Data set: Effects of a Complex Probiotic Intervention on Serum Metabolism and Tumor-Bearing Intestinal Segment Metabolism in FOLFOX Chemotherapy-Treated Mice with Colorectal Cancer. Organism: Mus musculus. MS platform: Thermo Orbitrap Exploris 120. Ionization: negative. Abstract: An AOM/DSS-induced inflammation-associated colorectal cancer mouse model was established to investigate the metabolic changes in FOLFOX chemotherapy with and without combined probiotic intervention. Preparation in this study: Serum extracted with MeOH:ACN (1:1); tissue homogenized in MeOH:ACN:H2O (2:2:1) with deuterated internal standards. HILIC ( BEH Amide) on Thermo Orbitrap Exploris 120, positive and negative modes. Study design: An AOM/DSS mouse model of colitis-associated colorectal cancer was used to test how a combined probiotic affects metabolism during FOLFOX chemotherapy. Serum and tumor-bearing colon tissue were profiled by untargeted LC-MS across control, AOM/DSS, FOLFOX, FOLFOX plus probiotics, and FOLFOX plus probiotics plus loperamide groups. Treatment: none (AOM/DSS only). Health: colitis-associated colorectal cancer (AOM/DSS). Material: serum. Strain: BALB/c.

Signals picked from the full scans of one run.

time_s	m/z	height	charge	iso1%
68	121.943	3.4e5	-	-
68	301.019	2.7e5	-	-
68	192.957	1.8e5	-	-
68	316.993	1.6e5	-	-
68	132.946	1.2e5	-	-
68	118.969	1.1e5	-	-
68	262.024	1.0e5	-	-
68	80.965	7.8e4	-	-
68	206.019	7.1e4	-	-
68	831.500	6.1e4	-	-
68	453.280	5.1e4	-	-
69	119.946	1.1e6	-	-
69	183.006	6.8e5	-	-
69	142.998	5.7e5	-	-
69	236.092	5.1e5	-	-
69	210.982	3.7e5	-	-
69	135.920	3.5e5	-	-
69	209.948	2.9e5	-	-
69	424.196	2.5e5	-	-
69	605.269	2.4e5	-	-
69	290.142	1.9e5	-	-
69	850.486	1.8e5	-	-
69	110.024	1.8e5	-	-
69	223.996	1.6e5	-	-
69	339.252	1.5e5	-	-
69	224.066	1.4e5	-	-
69	878.516	1.4e5	1	60
69	211.000	1.3e5	-	-
69	476.277	1.2e5	-	-
69	286.771	1.2e5	-	-
69	258.054	1.1e5	-	-
69	485.090	1.1e5	-	-
69	488.090	1.0e5	-	-
69	161.008	1.0e5	-	-
69	201.016	1.0e5	-	-
69	137.917	9.4e4	-	-
69	82.954	8.2e4	-	-
69	152.034	7.7e4	-	-
69	345.154	7.5e4	-	-
69	440.177	7.4e4	-	-
69	333.995	6.6e4	-	-
69	277.058	6.5e4	-	-
69	201.066	6.5e4	-	-
70	361.200	1.3e6	1	22
70	369.226	1.1e6	1	25
70	199.037	9.7e5	-	-
70	844.558	5.9e5	-	-
70	227.043	5.0e5	-	-
70	200.055	4.1e5	-	-
70	201.034	3.9e5	-	-
70	212.032	3.0e5	-	-
70	259.021	2.6e5	-	-
70	397.177	2.4e5	-	-
70	198.016	2.4e5	-	-
70	150.886	2.3e5	-	-
70	369.059	2.2e5	-	-
70	300.747	2.1e5	-	-
70	152.883	2.0e5	-	-
70	852.488	1.6e5	-	-
70	866.461	1.6e5	-	-
70	229.040	1.5e5	-	-
70	166.860	1.5e5	-	-
70	316.721	1.5e5	2	48
70	284.773	1.5e5	-	-
70	302.744	1.4e5	-	-
70	768.528	1.4e5	1	60
70	160.024	1.3e5	-	-
70	298.750	1.2e5	-	-
70	894.491	1.2e5	-	-
70	171.888	1.1e5	-	-
70	552.307	1.1e5	-	-
70	432.222	1.1e5	-	-
70	171.040	1.0e5	-	-
70	337.118	9.9e4	-	-
70	517.387	9.5e4	-	-
70	189.003	9.4e4	-	-
70	186.113	9.1e4	-	-
70	169.833	9.1e4	-	-
70	127.897	8.6e4	-	-
70	870.550	8.5e4	-	-
70	467.372	6.2e4	-	-
70	520.244	5.8e4	-	-
70	413.245	1.7e6	1	26
70	110.898	1.7e6	-	-
70	820.559	1.5e6	1	51
70	794.542	1.2e6	1	37
70	427.260	9.9e5	1	31
70	816.528	6.4e5	1	60
70	231.027	5.8e5	-	-
70	96.922	5.3e5	-	-
70	123.901	4.6e5	-	-
70	818.540	4.6e5	-	-
70	405.203	3.7e5	1	24
70	112.895	3.2e5	-	-
70	840.528	3.2e5	1	51
70	312.225	2.9e5	-	-
70	229.011	2.7e5	-	-
70	144.869	2.3e5	-	-
70	125.899	2.1e5	-	-
70	452.276	2.0e5	-	-
70	168.857	1.8e5	-	-
70	842.539	1.6e5	-	-
70	170.022	1.5e5	-	-
70	868.465	1.5e5	-	-
70	659.054	1.4e5	-	-
70	182.834	1.4e5	-	-
70	737.534	1.2e5	-	-
70	193.038	1.2e5	-	-
70	329.151	1.2e5	-	-
70	391.068	1.1e5	-	-
70	398.103	1.0e5	-	-
70	868.558	1.0e5	-	-
70	214.996	8.8e4	-	-
70	508.338	8.5e4	-	-
70	166.835	8.0e4	-	-
71	134.894	1.3e6	-	-
71	208.985	1.1e6	1	8
71	222.025	4.8e5	-	-
71	257.077	3.6e5	-	-
71	136.891	3.4e5	-	-
71	253.018	3.3e5	-	-
71	241.011	2.6e5	-	-
71	307.082	2.5e5	-	-
71	335.077	2.5e5	-	-
71	146.866	2.4e5	-	-
71	281.014	1.9e5	-	-
71	233.024	1.6e5	-	-
71	162.842	1.4e5	-	-
71	182.929	1.4e5	-	-
71	164.839	1.3e5	-	-
71	261.018	1.2e5	-	-
72	532.285	1.4e5	-	-
72	97.965	1.3e5	-	-
74	1055.004	1.5e5	1	105
74	848.013	1.1e5	-	-
74	1060.025	1.0e5	-	-
74	1062.023	8.3e4	-	-
74	308.072	6.9e5	-	-
74	1048.017	2.1e5	1	80
74	515.991	2.1e5	-	-
74	500.320	2.0e5	-	-
74	301.981	2.0e5	-	-
74	517.988	1.9e5	-	-
74	606.326	1.7e5	-	-
74	496.992	1.5e5	-	-
74	764.669	1.5e5	-	-
74	876.667	1.4e5	-	-
74	606.992	1.4e5	-	-
74	982.336	1.2e5	-	-
74	427.652	1.1e5	-	-
74	426.320	1.1e5	-	-
74	840.327	9.9e4	-	-
74	1024.023	9.3e4	-	-
74	488.491	9.1e4	-	-
74	1173.266	8.4e4	-	-
75	195.975	7.4e5	-	-
75	837.337	7.1e5	1	26
75	193.978	5.7e5	-	-
75	693.998	5.1e5	-	-
75	245.077	4.9e5	-	-
75	695.330	4.6e5	-	-
75	783.003	3.9e5	-	-
75	498.988	3.8e5	-	-
75	873.337	3.7e5	1	34
75	89.969	3.6e5	-	-
75	197.972	3.5e5	-	-
75	784.334	3.1e5	-	-
75	144.969	3.0e5	-	-
75	802.001	2.9e5	-	-
75	498.323	2.9e5	-	-
75	783.669	2.8e5	-	-
75	462.987	2.8e5	1	39
75	329.481	2.7e5	-	-
75	785.665	2.4e5	-	-
75	692.667	2.4e5	-	-
75	328.483	2.3e5	-	-
75	356.981	2.1e5	-	-
75	925.010	2.1e5	-	-
75	330.480	2.0e5	-	-
75	837.669	2.0e5	-	-
75	834.009	2.0e5	-	-
75	354.984	1.9e5	-	-
75	659.329	1.9e5	-	-
75	517.322	1.7e5	-	-
75	820.335	1.7e5	-	-
75	819.668	1.5e5	-	-
75	660.660	1.4e5	-	-
75	303.978	1.4e5	-	-
75	640.330	1.4e5	-	-
75	461.989	1.3e5	-	-
75	587.993	1.3e5	-	-
75	407.987	1.3e5	-	-
75	586.661	1.3e5	-	-
75	604.329	1.3e5	-	-
75	250.975	1.2e5	-	-
75	692.002	1.2e5	-	-
75	846.017	1.2e5	-	-
75	331.478	1.2e5	-	-
75	357.980	1.1e5	-	-
75	327.484	1.1e5	-	-
75	198.953	1.1e5	-	-
75	1026.015	1.1e5	-	-
75	550.660	1.1e5	-	-
75	782.004	1.0e5	3	211
75	1018.337	1.0e5	-	-
75	873.668	1.0e5	-	-
75	1013.009	1.0e5	-	-
75	1014.345	8.7e4	-	-
76	140.975	9.8e5	-	-
76	142.972	8.7e5	-	-
76	1050.680	5.6e5	-	-
76	87.972	4.4e5	-	-
76	694.664	4.3e5	1	21
76	148.028	4.1e5	-	-
76	785.000	4.0e5	-	-
76	874.003	3.0e5	-	-
76	978.012	3.0e5	-	-
76	1033.013	3.0e5	-	-
76	800.670	2.3e5	-	-
76	658.663	2.1e5	-	-
76	803.333	2.1e5	-	-
76	355.983	1.8e5	-	-
76	981.006	1.8e5	-	-
76	640.995	1.7e5	-	-
76	551.326	1.6e5	-	-
76	248.978	1.6e5	-	-
76	767.332	1.5e5	-	-
76	208.934	1.4e5	-	-
76	480.656	1.4e5	-	-
76	623.328	1.3e5	-	-
76	500.986	1.3e5	-	-
76	1081.009	1.2e5	-	-
76	838.251	1.2e5	-	-
76	489.489	1.0e5	-	-
76	818.338	1.0e5	-	-
76	217.029	9.8e4	-	-
76	382.484	9.7e4	-	-
76	764.003	9.6e4	-	-
76	821.666	9.1e4	-	-
76	1030.349	9.0e4	-	-
76	411.981	7.8e4	-	-
76	840.000	4.8e5	-	-
76	695.996	4.6e5	-	-
76	980.675	4.3e5	-	-
76	693.333	3.1e5	-	-
76	1048.683	2.4e5	-	-
76	123.949	2.2e5	-	-
76	834.675	2.0e5	3	93
76	588.658	1.6e5	-	-
76	946.672	1.6e5	-	-
76	605.661	1.4e5	-	-
76	675.665	1.4e5	-	-
76	426.986	1.3e5	-	-
76	150.025	1.3e5	-	-
76	1017.673	1.2e5	-	-
76	587.328	1.1e5	-	-
76	1090.762	1.0e5	-	-
76	112.051	1.0e5	-	-
76	729.334	9.6e4	-	-
76	836.748	9.6e4	-	-
76	481.986	9.0e4	-	-
76	728.668	8.1e4	-	-
77	838.003	1.0e6	-	-
77	499.654	2.7e5	-	-
77	497.657	2.4e5	-	-
77	641.661	2.1e5	-	-
77	786.331	1.9e5	-	-
77	516.656	1.8e5	-	-
77	803.999	1.7e5	-	-
77	697.993	1.6e5	-	-
77	464.984	1.6e5	-	-
77	800.005	1.6e5	-	-
77	819.004	1.6e5	-	-
77	657.998	1.5e5	-	-
77	765.335	1.4e5	-	-
77	553.989	1.4e5	-	-
77	767.997	1.3e5	-	-
77	460.990	1.3e5	-	-
77	947.749	1.3e5	2	84
77	678.993	1.2e5	-	-
77	624.660	1.1e5	-	-
77	490.488	1.0e5	-	-
77	136.862	9.6e4	-	-
77	924.343	9.4e4	-	-
77	694.997	9.1e4	-	-
77	436.486	8.1e4	-	-
78	836.672	6.0e5	-	-
78	872.006	3.1e5	-	-
78	784.001	2.3e5	-	-
78	552.658	2.1e5	-	-
78	409.984	2.0e5	-	-
78	623.993	1.5e5	-	-
78	836.337	1.4e5	-	-
78	622.662	1.3e5	-	-
78	515.325	1.3e5	-	-
78	604.995	1.3e5	-	-
78	553.323	1.2e5	-	-
78	781.006	1.2e5	-	-
78	607.657	1.2e5	-	-
78	481.321	1.1e5	-	-
78	661.326	1.0e5	-	-
78	383.483	9.0e4	-	-
78	428.318	8.1e4	-	-
78	908.007	8.1e4	-	-
78	551.992	1.8e5	-	-
78	676.331	1.5e5	-	-
78	639.664	1.4e5	-	-
78	976.681	1.2e5	-	-
78	933.003	1.1e5	-	-
78	157.027	1.0e5	-	-
79	802.668	2.3e5	-	-
79	943.260	1.7e5	-	-
79	1015.010	1.5e5	-	-
79	786.996	1.5e5	-	-
80	292.069	1.7e5	-	-
80	293.053	1.4e5	-	-
80	804.664	1.0e5	-	-
80	554.654	8.0e4	-	-
80	479.989	8.6e4	-	-
81	1034.009	1.2e5	-	-
81	839.252	1.1e5	-	-
81	948.745	1.0e5	-	-
82	1077.514	2.4e5	-	-
82	1078.760	1.0e5	-	-
82	1032.679	7.2e4	-	-
82	215.020	2.7e5	-	-
82	189.066	1.7e5	-	-
82	213.029	1.5e5	-	-
82	781.671	1.4e5	-	-
82	213.003	1.4e5	-	-
82	942.677	1.4e5	-	-
82	1143.269	1.2e5	-	-
82	932.506	1.2e5	-	-
82	1092.758	1.1e5	-	-
82	1169.769	1.1e5	-	-
82	837.258	1.0e5	-	-
82	261.087	1.0e5	-	-
82	1132.014	1.0e5	-	-
82	445.319	8.8e4	-	-
82	127.943	8.7e4	-	-
82	1161.012	8.0e4	-	-
82	121.943	8.0e4	-	-
83	944.008	8.5e5	-	-
83	1010.760	2.1e5	-	-
83	916.508	1.7e5	-	-
83	1076.517	1.7e5	-	-
83	213.027	1.4e5	-	-
83	1063.267	1.0e5	2	146
83	1034.676	9.2e4	-	-
83	1102.517	8.2e4	-	-
84	1050.014	5.3e5	-	-
84	231.044	3.8e5	-	-
84	1049.515	9.8e4	-	-
84	837.750	1.3e5	-	-
85	924.345	1.0e5	-	-
85	1024.511	8.2e4	-	-
86	605.660	1.3e5	-	-
86	962.343	9.6e4	-	-
86	873.004	8.1e4	-	-
86	874.333	7.8e4	-	-
86	1131.017	1.1e5	-	-
86	1132.514	9.6e4	-	-
86	363.207	8.9e4	-	-
87	729.500	1.8e5	-	-
87	1091.266	1.6e5	-	-
87	1184.519	1.3e5	-	-
87	1157.020	1.2e5	-	-
87	587.327	1.2e5	-	-
87	1147.263	1.2e5	-	-
87	929.669	9.6e4	-	-
87	1173.013	9.6e4	-	-
87	1014.753	9.5e4	-	-
87	1025.513	8.8e4	-	-
87	1036.007	8.3e4	-	-
88	1011.759	2.3e5	-	-
88	125.946	2.3e5	-	-
88	1051.678	1.6e5	-	-
88	889.507	1.2e5	2	125
88	1019.005	1.2e5	-	-
88	920.502	1.0e5	-	-
88	1183.521	1.0e5	-	-
88	313.237	8.3e4	-	-
88	229.047	1.1e6	1	8
88	943.010	5.3e5	-	-
88	730.499	2.5e5	-	-
88	905.753	1.8e5	-	-
88	916.010	1.6e5	-	-
88	1158.517	1.5e5	2	101
88	1013.259	1.3e5	-	-
88	1090.265	1.3e5	-	-
88	971.508	8.5e4	-	-
88	728.002	8.2e4	-	-
89	946.005	7.3e5	-	-
89	944.257	2.6e5	-	-
89	1103.017	1.8e5	2	89
89	941.012	1.4e5	2	139
89	838.252	1.2e5	-	-
89	287.089	1.1e5	-	-
89	1160.512	1.0e5	-	-
89	782.004	1.0e5	2	149
